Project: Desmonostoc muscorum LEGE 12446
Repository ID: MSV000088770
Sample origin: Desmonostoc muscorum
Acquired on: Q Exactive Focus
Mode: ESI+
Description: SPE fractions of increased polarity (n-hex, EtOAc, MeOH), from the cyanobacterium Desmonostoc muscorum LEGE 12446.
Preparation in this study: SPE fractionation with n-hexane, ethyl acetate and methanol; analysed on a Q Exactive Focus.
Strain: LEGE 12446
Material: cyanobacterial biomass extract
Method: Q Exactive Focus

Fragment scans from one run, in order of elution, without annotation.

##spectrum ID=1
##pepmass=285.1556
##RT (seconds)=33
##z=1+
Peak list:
197.029,110
159.013,74
157.998,55
156.997,614
142.982,124
117.966,75
116.966,1000
115.970,68
98.956,78
80.946,165
END

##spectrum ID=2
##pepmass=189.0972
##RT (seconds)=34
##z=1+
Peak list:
165.061,29
147.050,116
123.014,161
106.004,136
105.004,1000
87.994,115
86.993,813
84.960,26
69.984,64
68.983,478
END

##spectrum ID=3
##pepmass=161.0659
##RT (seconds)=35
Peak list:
123.014,84
106.004,94
105.004,781
87.994,142
86.993,1000
84.960,400
71.953,291
69.984,95
68.983,729
56.966,273
END

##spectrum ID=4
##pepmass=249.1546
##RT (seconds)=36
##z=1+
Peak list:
147.050,98
123.014,111
106.004,117
105.004,929
87.994,136
86.993,1000
84.960,301
69.984,82
68.983,596
56.966,25
END

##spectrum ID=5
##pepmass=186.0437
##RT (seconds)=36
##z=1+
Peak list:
163.028,37
145.017,43
102.971,76
88.953,49
84.960,1000
71.953,357
67.055,37
60.959,21
56.966,318
55.055,23
END

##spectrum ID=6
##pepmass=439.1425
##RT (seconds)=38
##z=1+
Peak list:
439.142,627
278.093,107
277.089,1000
END

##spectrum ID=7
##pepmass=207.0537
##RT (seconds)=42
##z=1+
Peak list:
155.022,349
138.013,168
137.012,1000
121.988,194
119.001,148
105.004,161
86.993,243
84.960,88
79.022,258
68.983,193
END

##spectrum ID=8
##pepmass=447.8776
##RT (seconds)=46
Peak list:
363.033,127
278.093,53
277.089,275
192.945,20
107.967,1000
END

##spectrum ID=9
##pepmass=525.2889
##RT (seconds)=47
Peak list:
525.288,1000
441.148,23
440.146,81
439.142,177
378.033,16
315.036,28
293.055,12
278.094,9
277.089,190
107.967,188
END

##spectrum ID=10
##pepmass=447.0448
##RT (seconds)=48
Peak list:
363.033,185
278.093,41
277.089,431
107.967,1000
END

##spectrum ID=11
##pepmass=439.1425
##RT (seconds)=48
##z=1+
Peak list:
439.142,621
278.093,119
277.089,1000
107.967,30
END

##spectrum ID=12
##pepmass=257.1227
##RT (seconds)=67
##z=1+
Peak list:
156.997,109
150.951,185
130.982,1000
116.966,525
90.948,118
89.941,105
80.946,146
79.022,309
72.938,196
61.012,137
END

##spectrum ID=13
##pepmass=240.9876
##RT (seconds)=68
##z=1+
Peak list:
163.028,111
145.017,66
102.971,173
84.960,1000
79.022,98
72.938,61
71.953,56
67.055,59
56.966,72
55.055,65
END

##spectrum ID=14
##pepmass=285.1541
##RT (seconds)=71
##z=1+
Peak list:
197.029,111
159.013,75
156.997,649
142.982,121
137.012,55
117.966,68
116.967,1000
115.970,62
98.956,67
80.946,161
END

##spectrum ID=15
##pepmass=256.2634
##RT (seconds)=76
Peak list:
152.967,117
150.951,257
130.982,1000
116.966,448
90.948,146
89.941,109
80.946,111
79.022,369
72.938,204
61.012,183
END

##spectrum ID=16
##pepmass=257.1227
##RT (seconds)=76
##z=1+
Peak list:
156.998,117
150.951,202
130.982,1000
116.966,557
90.948,133
89.941,97
80.946,128
79.022,316
72.938,177
61.012,146
END

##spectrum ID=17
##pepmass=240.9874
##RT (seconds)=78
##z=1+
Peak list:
163.028,105
145.017,63
102.971,183
90.948,55
84.960,1000
79.022,91
72.938,54
71.953,59
61.012,57
56.966,67
END

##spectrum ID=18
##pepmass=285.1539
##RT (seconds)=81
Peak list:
197.029,110
159.013,73
157.998,55
156.997,599
142.982,117
117.966,66
116.967,1000
115.970,57
98.956,76
80.946,158
END

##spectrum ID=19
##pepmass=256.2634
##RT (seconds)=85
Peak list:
156.998,93
150.951,204
130.982,1000
116.966,453
90.948,112
89.941,104
80.946,95
79.022,251
72.938,159
61.012,134
END

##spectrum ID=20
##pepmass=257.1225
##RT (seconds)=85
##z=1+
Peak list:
171.013,86
156.997,112
150.951,125
130.982,1000
116.966,481
90.948,93
80.946,139
79.022,202
72.938,117
61.012,98
END

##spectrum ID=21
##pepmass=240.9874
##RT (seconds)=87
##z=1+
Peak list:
163.028,107
145.017,59
102.971,174
90.948,64
84.960,1000
79.022,91
72.938,67
71.953,57
61.012,56
56.966,62
END

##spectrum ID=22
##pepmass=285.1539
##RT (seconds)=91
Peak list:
197.029,109
159.013,77
157.998,53
156.997,652
142.982,124
117.966,67
116.966,1000
115.970,70
98.956,68
80.946,154
END

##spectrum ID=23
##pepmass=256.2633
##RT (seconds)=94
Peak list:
156.998,87
150.951,135
130.982,1000
129.986,91
116.966,456
90.948,97
80.946,105
79.022,172
72.938,107
61.012,95
END

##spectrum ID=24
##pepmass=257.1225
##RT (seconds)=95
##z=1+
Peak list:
171.013,94
156.998,102
150.951,113
131.982,80
130.982,1000
116.966,515
80.946,134
79.022,156
72.938,101
61.012,85
END

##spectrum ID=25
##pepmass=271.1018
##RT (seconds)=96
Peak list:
159.013,138
150.951,55
144.961,229
117.966,66
116.967,1000
115.970,69
90.948,69
80.946,81
72.938,59
61.012,60
END

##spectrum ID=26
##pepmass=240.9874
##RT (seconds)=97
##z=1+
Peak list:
163.028,172
145.017,75
120.981,89
102.971,228
90.948,87
84.960,1000
79.022,108
72.938,74
61.012,72
56.966,76
END

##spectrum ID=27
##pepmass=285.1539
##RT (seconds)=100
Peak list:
197.029,106
159.013,74
157.998,50
156.997,613
142.982,111
117.966,70
116.966,1000
115.970,71
98.956,67
80.946,151
END

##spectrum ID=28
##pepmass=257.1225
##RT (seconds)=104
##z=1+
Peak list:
173.029,79
171.013,101
156.997,92
150.951,73
131.982,82
130.982,1000
116.966,505
80.946,130
79.022,108
72.938,74
END

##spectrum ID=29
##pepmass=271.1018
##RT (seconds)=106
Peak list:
159.013,125
150.951,55
144.961,241
117.966,68
116.966,1000
115.970,75
90.948,68
80.946,97
72.938,46
61.012,57
END

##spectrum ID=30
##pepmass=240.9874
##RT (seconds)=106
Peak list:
163.028,216
145.017,79
120.981,108
114.971,87
102.971,255
90.948,106
84.960,1000
79.022,115
72.938,95
61.012,86
END

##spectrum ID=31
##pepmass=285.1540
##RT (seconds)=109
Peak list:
197.029,110
159.013,75
157.998,57
156.997,605
142.982,116
117.966,74
116.966,1000
115.970,65
98.956,68
80.946,146
END

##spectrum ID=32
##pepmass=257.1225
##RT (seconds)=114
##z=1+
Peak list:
173.029,91
171.013,83
156.997,101
131.982,74
131.953,63
130.982,1000
116.967,496
80.946,127
79.022,80
72.938,57
END

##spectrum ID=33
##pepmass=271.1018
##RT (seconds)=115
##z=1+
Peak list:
159.013,139
150.951,47
144.961,247
117.966,78
116.967,1000
115.970,82
90.948,66
80.946,84
72.938,49
61.012,51
END

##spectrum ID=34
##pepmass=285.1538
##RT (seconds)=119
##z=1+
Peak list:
197.029,100
159.013,91
157.998,56
156.997,589
142.982,119
117.966,81
116.966,1000
115.970,65
98.956,72
80.946,161
END

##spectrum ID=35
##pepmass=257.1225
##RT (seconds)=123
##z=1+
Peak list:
173.029,75
171.013,86
156.997,106
150.951,63
131.982,84
130.982,1000
129.986,65
116.966,499
80.946,130
79.022,76
END

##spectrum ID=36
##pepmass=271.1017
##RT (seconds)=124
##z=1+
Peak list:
159.013,130
150.951,46
144.961,234
117.966,73
116.966,1000
115.970,79
98.956,47
90.948,58
80.946,100
72.938,48
END

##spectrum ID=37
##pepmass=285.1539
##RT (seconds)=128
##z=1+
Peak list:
197.029,101
159.013,78
157.998,53
156.997,603
142.982,117
117.966,74
116.966,1000
115.970,74
98.956,61
80.946,138
END

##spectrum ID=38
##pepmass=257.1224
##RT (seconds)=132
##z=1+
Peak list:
173.029,86
171.013,89
156.997,107
142.982,56
131.982,70
131.953,62
130.982,1000
129.986,67
116.966,495
80.946,119
END

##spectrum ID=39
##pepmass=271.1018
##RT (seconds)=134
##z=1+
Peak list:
187.008,40
159.013,123
144.961,250
117.966,71
116.966,1000
115.970,60
98.956,39
90.948,49
80.946,88
72.938,35
END

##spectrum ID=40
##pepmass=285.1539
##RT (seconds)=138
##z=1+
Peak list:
197.029,102
159.013,91
157.998,52
156.997,624
142.982,111
117.966,73
116.967,1000
115.970,68
98.956,56
80.946,139
END

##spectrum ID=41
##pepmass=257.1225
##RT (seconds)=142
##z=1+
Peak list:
173.029,90
171.013,87
156.997,103
131.982,83
131.953,59
130.982,1000
129.986,65
116.966,487
80.946,113
79.022,55
END

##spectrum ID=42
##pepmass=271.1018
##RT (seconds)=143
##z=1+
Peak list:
187.008,35
159.013,124
144.961,250
117.966,74
116.967,1000
115.970,66
98.956,39
90.948,47
80.946,93
72.938,34
END

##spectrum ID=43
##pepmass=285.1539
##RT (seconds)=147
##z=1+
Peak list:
197.029,101
159.013,81
157.998,60
156.997,625
142.982,116
117.966,74
116.966,1000
115.970,76
98.956,59
80.946,141
END

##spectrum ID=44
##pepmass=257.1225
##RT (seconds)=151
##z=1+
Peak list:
173.029,88
171.013,90
156.997,95
142.982,55
131.982,80
131.953,61
130.982,1000
129.986,61
116.966,505
80.946,119
END

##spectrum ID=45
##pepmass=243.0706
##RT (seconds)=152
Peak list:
201.060,55
173.029,88
159.013,282
156.997,88
130.982,285
117.966,82
116.967,1000
115.970,69
84.045,47
80.946,64
END

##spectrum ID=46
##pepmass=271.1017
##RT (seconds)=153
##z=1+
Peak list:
187.008,34
159.013,116
144.961,250
117.966,69
116.966,1000
115.970,66
98.956,39
90.948,39
80.946,100
72.938,31
END

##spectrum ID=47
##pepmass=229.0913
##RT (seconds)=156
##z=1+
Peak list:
173.029,173
159.014,126
144.997,140
131.981,72
131.953,78
130.982,1000
129.986,71
116.966,859
115.970,62
80.946,129
END

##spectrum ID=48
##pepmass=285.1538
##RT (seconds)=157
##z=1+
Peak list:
197.028,101
159.013,83
157.998,47
156.997,586
142.982,120
117.966,80
116.966,1000
115.970,60
98.956,47
80.946,135
END

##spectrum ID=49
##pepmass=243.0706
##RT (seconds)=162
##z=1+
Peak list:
201.060,73
173.029,101
159.013,320
156.997,90
130.982,319
117.966,79
116.966,1000
115.970,67
90.948,50
80.946,55
END

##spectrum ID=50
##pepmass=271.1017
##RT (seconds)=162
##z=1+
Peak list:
187.008,40
159.013,127
144.961,250
117.966,80
116.966,1000
115.970,69
98.956,44
90.948,42
80.946,86
55.935,28
END

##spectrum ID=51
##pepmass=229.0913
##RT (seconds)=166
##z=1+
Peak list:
173.029,153
159.014,114
144.997,154
131.982,75
131.953,70
130.982,1000
129.986,60
117.966,63
116.966,832
80.946,132
END

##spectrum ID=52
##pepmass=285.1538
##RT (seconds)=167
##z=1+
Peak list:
197.029,112
159.013,85
157.998,56
156.997,594
142.982,110
117.966,74
116.966,1000
115.970,69
98.956,49
80.946,132
END

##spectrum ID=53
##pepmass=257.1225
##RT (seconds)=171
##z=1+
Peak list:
173.029,82
171.013,83
156.997,116
142.982,56
131.982,78
131.953,59
130.982,1000
129.986,65
116.966,500
80.946,125
END

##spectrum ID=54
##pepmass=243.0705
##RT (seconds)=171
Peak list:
201.060,68
173.029,102
159.013,297
156.997,85
130.982,316
117.966,78
116.966,1000
115.970,66
84.045,48
80.946,67
END

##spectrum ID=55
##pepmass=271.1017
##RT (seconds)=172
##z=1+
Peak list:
187.008,36
159.013,125
144.961,233
117.966,82
116.966,1000
115.970,71
98.956,36
90.948,30
80.946,89
55.935,31
END

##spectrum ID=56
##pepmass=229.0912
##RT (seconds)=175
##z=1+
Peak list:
173.029,139
159.013,107
144.997,140
131.981,72
131.953,67
130.982,1000
129.986,71
116.966,803
115.970,55
80.946,129
END

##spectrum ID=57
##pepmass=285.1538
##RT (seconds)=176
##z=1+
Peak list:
197.029,111
159.013,96
157.998,58
156.997,576
142.982,112
117.966,68
116.966,1000
115.970,61
98.956,47
80.946,120
END

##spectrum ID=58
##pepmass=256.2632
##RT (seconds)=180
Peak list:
173.029,101
171.013,90
159.013,50
156.997,92
150.951,48
130.982,1000
129.986,90
128.987,62
116.966,486
80.946,97
END

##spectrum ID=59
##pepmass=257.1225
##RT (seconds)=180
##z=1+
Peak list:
173.029,92
171.013,91
156.997,101
142.982,57
131.982,80
131.954,58
130.982,1000
129.986,59
116.966,483
80.946,116
END

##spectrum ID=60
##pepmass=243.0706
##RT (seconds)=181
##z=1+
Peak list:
201.060,41
173.029,92
159.013,240
156.997,72
144.961,46
130.982,343
117.966,80
116.967,1000
115.970,71
80.946,70
END

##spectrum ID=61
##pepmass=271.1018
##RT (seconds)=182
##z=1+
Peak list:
187.008,34
159.013,144
144.961,255
117.966,81
116.967,1000
115.970,68
98.956,38
90.948,36
80.946,87
55.935,33
END

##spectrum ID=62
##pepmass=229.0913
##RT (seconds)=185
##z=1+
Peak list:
173.029,164
159.013,107
144.997,138
131.982,75
131.953,72
130.982,1000
129.986,64
116.966,787
115.970,62
80.946,131
END

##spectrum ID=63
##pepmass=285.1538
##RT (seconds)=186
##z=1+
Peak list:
197.029,100
159.013,105
157.998,58
156.997,567
142.982,101
117.966,79
116.966,1000
115.970,65
98.956,50
80.946,114
END

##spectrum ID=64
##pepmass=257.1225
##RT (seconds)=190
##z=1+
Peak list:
173.029,89
171.013,95
156.997,98
142.982,56
131.982,73
131.953,49
130.982,1000
129.986,68
116.966,481
80.946,106
END

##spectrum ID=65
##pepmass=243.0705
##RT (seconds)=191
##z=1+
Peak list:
173.029,57
159.013,147
156.997,76
130.982,353
117.966,83
116.966,1000
115.970,60
98.956,40
84.045,39
80.946,121
END

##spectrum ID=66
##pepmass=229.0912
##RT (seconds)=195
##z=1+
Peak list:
173.029,155
159.014,94
144.997,147
131.982,80
131.953,70
130.982,1000
129.986,68
116.966,777
115.970,58
80.946,151
END

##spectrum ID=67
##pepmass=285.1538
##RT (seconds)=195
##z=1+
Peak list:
197.029,104
159.013,101
157.998,58
156.997,602
142.982,122
117.966,70
116.966,1000
115.970,74
98.956,50
80.946,114
END

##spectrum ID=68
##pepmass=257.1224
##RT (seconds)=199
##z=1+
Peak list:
173.029,83
171.013,80
156.997,108
142.982,48
131.982,71
131.953,50
130.982,1000
129.986,72
116.966,490
80.946,127
END

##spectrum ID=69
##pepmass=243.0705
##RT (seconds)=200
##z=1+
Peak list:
201.060,50
173.029,83
159.013,251
156.997,74
130.982,320
117.966,78
116.966,1000
115.970,70
84.045,52
80.946,71
END

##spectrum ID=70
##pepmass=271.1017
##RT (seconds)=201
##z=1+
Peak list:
187.008,43
159.013,135
144.961,243
117.966,74
116.966,1000
115.970,66
98.956,35
90.948,32
80.946,88
72.938,31
END

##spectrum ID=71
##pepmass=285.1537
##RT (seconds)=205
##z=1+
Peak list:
197.029,104
159.013,95
157.998,49
156.997,605
142.982,113
117.966,79
116.966,1000
115.970,63
98.956,64
80.946,135
END

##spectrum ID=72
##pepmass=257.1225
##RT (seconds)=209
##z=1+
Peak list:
173.029,92
171.013,86
156.997,113
142.982,53
131.982,74
131.953,62
130.982,1000
129.986,53
116.966,478
80.946,115
END

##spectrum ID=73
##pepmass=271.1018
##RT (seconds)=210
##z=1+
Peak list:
187.008,39
159.013,136
144.961,229
117.966,75
116.966,1000
115.970,68
98.956,34
90.948,31
80.946,91
57.071,24
END

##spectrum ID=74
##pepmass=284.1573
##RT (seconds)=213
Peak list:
197.029,119
159.013,78
156.997,636
156.001,59
142.982,125
116.966,1000
115.970,101
114.971,68
98.956,59
80.946,123
END

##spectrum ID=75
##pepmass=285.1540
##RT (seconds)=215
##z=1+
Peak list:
197.029,107
159.013,69
157.998,61
156.997,618
142.982,99
117.966,64
116.966,1000
115.970,68
98.956,64
80.946,148
END

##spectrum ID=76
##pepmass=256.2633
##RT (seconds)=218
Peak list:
173.029,98
171.013,104
156.997,105
142.982,56
130.982,1000
129.986,98
128.987,56
116.966,469
115.970,51
80.946,83
END

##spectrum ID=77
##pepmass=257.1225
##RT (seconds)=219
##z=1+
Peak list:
173.029,98
171.013,81
156.997,112
142.982,57
131.981,79
131.953,88
130.982,1000
129.986,67
116.966,531
80.946,130
END

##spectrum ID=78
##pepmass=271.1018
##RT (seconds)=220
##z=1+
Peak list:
187.008,48
159.013,145
144.961,225
117.966,78
116.966,1000
115.970,72
98.956,35
90.948,32
80.946,78
72.938,28
END

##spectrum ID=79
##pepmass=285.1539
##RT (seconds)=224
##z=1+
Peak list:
197.029,101
159.013,71
157.998,55
156.997,639
142.982,112
117.966,73
116.966,1000
115.970,68
98.956,72
80.946,153
END

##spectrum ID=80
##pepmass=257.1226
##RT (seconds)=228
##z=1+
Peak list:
173.029,99
171.013,79
159.013,58
156.997,115
131.982,76
131.953,112
130.982,1000
129.986,68
116.966,559
80.946,120
END

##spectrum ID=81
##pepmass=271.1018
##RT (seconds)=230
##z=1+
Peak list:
187.008,54
159.013,188
144.961,248
117.966,76
116.966,1000
115.970,69
90.948,44
81.071,33
80.946,82
70.066,42
END

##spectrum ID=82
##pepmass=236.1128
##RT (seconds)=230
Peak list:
163.028,106
125.003,62
102.971,163
97.008,352
90.948,64
88.953,60
84.960,1000
72.938,104
71.953,70
56.966,121
END

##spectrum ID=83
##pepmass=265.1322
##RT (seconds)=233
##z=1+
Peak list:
163.028,109
145.017,65
137.107,40
120.981,41
102.971,173
90.948,70
84.960,1000
72.938,67
56.966,37
55.935,53
END

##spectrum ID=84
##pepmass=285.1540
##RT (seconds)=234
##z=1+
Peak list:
197.029,117
159.013,71
157.998,53
156.997,638
142.982,130
117.966,72
116.966,1000
115.970,57
98.956,73
80.946,150
END

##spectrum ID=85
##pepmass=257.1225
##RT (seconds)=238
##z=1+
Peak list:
173.029,103
171.013,85
159.013,60
156.997,124
131.981,78
131.953,117
130.982,1000
129.986,65
116.966,577
80.946,131
END

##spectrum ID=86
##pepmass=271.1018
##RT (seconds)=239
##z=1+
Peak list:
187.008,48
159.013,182
144.961,245
117.966,74
116.966,1000
115.970,70
90.948,43
80.946,78
70.066,83
69.071,43
END

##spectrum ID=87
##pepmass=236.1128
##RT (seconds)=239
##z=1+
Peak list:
163.028,61
102.971,123
97.008,340
84.960,1000
78.998,80
72.938,104
71.953,74
70.959,77
56.966,120
56.943,64
END

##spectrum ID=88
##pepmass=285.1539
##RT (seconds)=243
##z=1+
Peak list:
197.028,108
159.013,65
157.998,52
156.997,628
142.982,125
117.966,80
116.966,1000
115.970,63
98.956,77
80.946,165
END

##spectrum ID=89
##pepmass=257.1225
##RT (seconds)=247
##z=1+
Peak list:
173.029,118
171.013,84
156.997,131
131.982,79
131.953,149
130.982,1000
129.986,69
116.966,603
80.946,138
70.066,79
END

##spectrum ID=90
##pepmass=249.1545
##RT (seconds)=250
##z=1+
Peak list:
165.061,120
147.050,243
124.015,51
123.014,371
106.004,134
105.004,1000
88.953,53
86.993,277
68.983,88
55.935,42
END

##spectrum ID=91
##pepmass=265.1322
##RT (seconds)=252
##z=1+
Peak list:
163.028,113
145.017,70
137.107,41
120.981,38
102.971,172
90.948,45
84.961,1000
72.938,45
71.953,40
56.966,38
END

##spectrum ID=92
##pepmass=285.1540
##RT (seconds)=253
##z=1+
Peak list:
197.028,106
159.013,71
157.998,52
156.997,609
142.982,116
117.966,69
116.966,1000
115.970,70
98.956,65
80.946,164
END

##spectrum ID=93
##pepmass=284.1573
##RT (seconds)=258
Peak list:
197.029,124
159.013,84
156.997,642
156.001,61
142.982,120
116.966,1000
115.970,106
114.971,78
98.956,64
80.946,134
END

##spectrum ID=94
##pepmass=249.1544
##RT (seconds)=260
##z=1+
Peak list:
165.061,107
147.050,207
124.015,50
123.014,343
106.004,150
105.004,1000
88.953,41
87.994,40
86.993,342
68.983,112
END

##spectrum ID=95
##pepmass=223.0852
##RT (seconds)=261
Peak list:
163.028,153
145.017,71
120.981,69
102.971,208
97.008,115
90.948,67
84.961,1000
72.938,51
71.953,111
56.966,100
END

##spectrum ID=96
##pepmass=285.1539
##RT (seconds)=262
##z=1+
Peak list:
197.029,98
159.013,71
157.998,55
156.997,631
142.982,117
117.966,73
116.966,1000
115.970,70
98.956,73
80.946,166
END

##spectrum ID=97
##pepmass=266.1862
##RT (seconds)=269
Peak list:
163.028,78
161.107,157
145.017,52
137.107,223
120.081,57
102.971,127
84.961,1000
72.938,46
71.953,39
56.966,39
END

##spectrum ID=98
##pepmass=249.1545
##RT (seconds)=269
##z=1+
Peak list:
165.061,95
148.051,37
147.050,216
124.015,40
123.014,318
106.004,127
105.004,1000
87.994,47
86.993,336
68.983,111
END

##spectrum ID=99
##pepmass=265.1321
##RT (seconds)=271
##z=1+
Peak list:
163.028,72
161.107,166
145.017,53
137.107,211
120.081,43
102.971,129
84.961,1000
72.938,30
71.953,36
56.966,34
END

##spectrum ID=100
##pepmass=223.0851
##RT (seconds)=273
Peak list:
163.028,127
145.017,68
138.111,71
121.084,82
102.971,193
97.008,140
90.948,59
84.961,1000
71.953,118
56.966,104
END
